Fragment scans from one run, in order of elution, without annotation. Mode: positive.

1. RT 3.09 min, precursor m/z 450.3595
450.353 100%
240.193 22%
432.347 13%
447.232 12%
448.220 11%
177.086 9%
154.154 9%
256.132 9%
363.166 8%
307.152 8%
98.095 8%
155.158 8%
448.272 7%
139.072 7%
296.255 7%
406.281 7%
215.052 7%
213.121 7%
416.226 7%
217.082 6%
235.091 6%
433.261 6%
278.142 6%
243.149 6%
310.089 6%
160.119 6%
189.062 6%
395.060 6%
448.355 6%
208.115 6%
447.349 6%
177.130 6%
209.049 6%
298.682 5%
152.067 5%
410.184 5%

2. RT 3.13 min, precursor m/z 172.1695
172.168 100%
102.089 18%
107.958 10%
159.075 9%
133.101 9%
109.036 9%
161.072 9%
132.004 8%
155.062 8%
153.132 8%
144.064 8%
120.031 7%
130.003 7%
156.107 7%
113.091 6%
126.053 6%
128.043 6%
140.036 6%
110.032 6%
91.057 6%
119.045 6%
132.051 6%
153.083 6%
168.070 6%
170.081 5%

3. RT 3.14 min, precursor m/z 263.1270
261.124 100%
192.135 91%
203.138 76%
205.157 74%
105.070 68%
261.226 68%
137.098 64%
171.076 64%
121.098 62%
177.087 58%
247.135 57%
261.185 56%
190.087 56%
204.112 51%
247.170 51%
189.160 50%
236.020 50%
221.124 48%
121.068 47%
185.087 47%
185.130 46%
159.140 45%
186.096 44%
187.121 44%
169.117 43%
178.096 43%
158.083 42%
161.057 41%
209.101 41%
238.136 41%
112.043 40%
129.068 40%
204.001 40%
213.066 40%
248.152 40%
253.961 40%

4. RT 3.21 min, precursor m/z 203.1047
159.115 100%
161.049 96%
170.060 76%
122.100 74%
133.023 73%
147.119 72%
131.044 71%
140.050 71%
103.050 69%
169.102 69%
115.055 68%
201.121 65%
124.087 64%
153.078 64%
163.110 64%
165.124 62%
174.150 62%
98.973 60%
185.044 60%
185.128 60%
186.094 60%
116.973 59%
131.086 59%
171.085 58%
96.893 56%
154.988 56%
113.042 54%
163.089 54%
155.052 53%
190.123 53%

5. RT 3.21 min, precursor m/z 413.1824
413.176 100%
192.136 15%
214.116 14%
193.142 11%
411.187 10%
235.093 9%
252.139 8%
243.116 8%
187.078 8%
121.062 7%
299.104 7%
309.132 7%
371.179 7%
99.049 6%
411.281 6%
349.177 6%
175.002 6%
313.100 6%
233.112 6%
252.166 6%
310.140 6%
376.149 5%
398.246 5%
133.066 5%
119.086 5%
319.208 5%
396.262 5%
174.076 5%
221.113 5%
234.052 5%
240.154 5%
374.283 5%
276.110 5%
337.053 5%
341.158 5%
261.128 5%

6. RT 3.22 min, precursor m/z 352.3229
350.200 100%
192.137 70%
315.197 62%
276.089 60%
138.123 59%
335.218 59%
117.066 57%
226.179 57%
337.199 55%
120.055 49%
109.102 48%
313.177 45%
244.133 43%
293.102 42%
135.124 41%
166.059 40%
145.103 38%
263.166 38%
207.114 38%
253.118 38%
314.147 38%
75.899 37%
157.093 37%
203.119 37%
207.134 37%
242.151 37%
173.019 36%
122.091 35%
269.225 35%
184.958 35%
213.127 35%
315.146 35%

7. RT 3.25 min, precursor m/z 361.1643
361.160 100%
359.218 16%
203.102 9%
359.187 6%
180.134 6%
148.111 5%
303.077 5%
228.102 5%
181.135 4%
358.839 4%
167.108 4%
192.138 4%
325.230 4%
145.100 3%
279.229 3%
149.061 3%
343.150 3%
343.222 3%
193.081 3%
206.149 3%
119.087 3%
171.105 3%
209.154 3%
345.164 3%
195.142 3%
274.182 3%
206.110 3%
315.173 3%
173.073 3%
109.066 2%
321.174 2%
116.062 2%
131.081 2%
182.071 2%
245.170 2%
247.069 2%

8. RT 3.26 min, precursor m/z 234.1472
234.145 100%
158.153 71%
232.205 15%
149.021 13%
194.123 12%
102.089 12%
232.130 11%
215.174 10%
205.098 9%
149.093 9%
158.035 8%
157.096 7%
187.039 7%
141.074 7%
153.083 7%
212.108 7%
212.128 7%
108.988 7%
136.072 7%
147.078 7%
151.063 7%
106.070 7%
189.129 7%
111.118 6%
119.082 6%
162.132 6%
162.975 6%
113.090 6%
121.027 6%
173.092 6%
193.095 6%
205.162 6%
147.106 6%
161.128 6%
192.132 6%
204.132 6%

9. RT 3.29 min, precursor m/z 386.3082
386.303 100%
308.972 26%
192.139 25%
119.047 20%
384.331 15%
214.113 15%
349.232 14%
384.216 13%
137.093 12%
191.107 12%
304.206 12%
193.140 11%
176.059 11%
255.175 11%
260.997 11%
167.094 11%
231.087 11%
339.150 11%
293.129 11%
305.132 11%
371.133 10%
233.088 10%
245.105 10%
376.084 10%
111.030 10%
220.042 10%
229.141 10%
256.139 10%
327.234 10%
91.095 10%
242.056 10%
265.071 10%
326.205 10%
368.234 10%
186.091 9%
191.156 9%

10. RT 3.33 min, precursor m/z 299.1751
299.173 100%
297.199 21%
205.119 16%
128.061 13%
223.144 13%
297.159 13%
193.140 13%
219.095 11%
97.064 10%
145.096 10%
169.091 10%
177.122 10%
142.162 9%
279.198 9%
226.035 9%
100.108 8%
149.120 8%
189.087 8%
268.214 8%
153.090 8%
155.074 8%
189.128 8%
200.072 8%
289.721 8%
257.249 8%
185.096 8%
220.112 8%
241.142 8%
149.059 8%
166.069 8%
183.079 8%
281.174 8%
110.961 7%
142.081 7%
200.111 7%
220.923 7%

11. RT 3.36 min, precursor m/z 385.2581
192.136 100%
305.131 57%
383.270 42%
383.235 39%
271.162 32%
361.151 29%
258.171 29%
301.186 29%
365.230 24%
224.100 24%
379.015 24%
121.061 23%
191.076 23%
193.081 22%
257.137 21%
209.113 21%
246.144 21%
242.169 20%
162.097 20%
253.084 20%
306.135 20%
325.228 20%
369.236 20%
151.090 19%
161.095 19%
265.103 19%
167.004 19%
194.048 19%
260.065 19%
163.074 19%
233.121 18%
282.172 18%
366.149 18%
383.180 18%
105.070 18%
196.122 18%

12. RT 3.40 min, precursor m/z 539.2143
539.208 100%
309.119 10%
347.185 9%
349.195 8%
147.118 8%
537.277 7%
435.258 7%
181.084 7%
175.122 6%
288.165 6%
159.114 5%
313.121 5%
354.659 5%
289.176 5%
375.140 5%
166.051 5%
191.103 5%
415.234 5%
103.987 5%
173.058 5%
199.094 5%
238.098 5%
532.740 5%
149.100 5%
274.109 5%
301.178 5%
263.143 5%
287.165 5%
121.066 5%
188.113 5%
288.013 5%
520.304 5%
148.129 5%
261.143 5%
273.095 5%
313.241 5%

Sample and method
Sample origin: Cyanobacteria
Acquired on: maXis
Study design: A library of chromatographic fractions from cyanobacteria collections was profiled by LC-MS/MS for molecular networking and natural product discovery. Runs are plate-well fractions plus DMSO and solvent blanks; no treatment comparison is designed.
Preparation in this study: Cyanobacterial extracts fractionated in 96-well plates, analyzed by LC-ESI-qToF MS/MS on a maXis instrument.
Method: LC-ESI-qToF MS/MS, maXis
Data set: Cyanobacteria
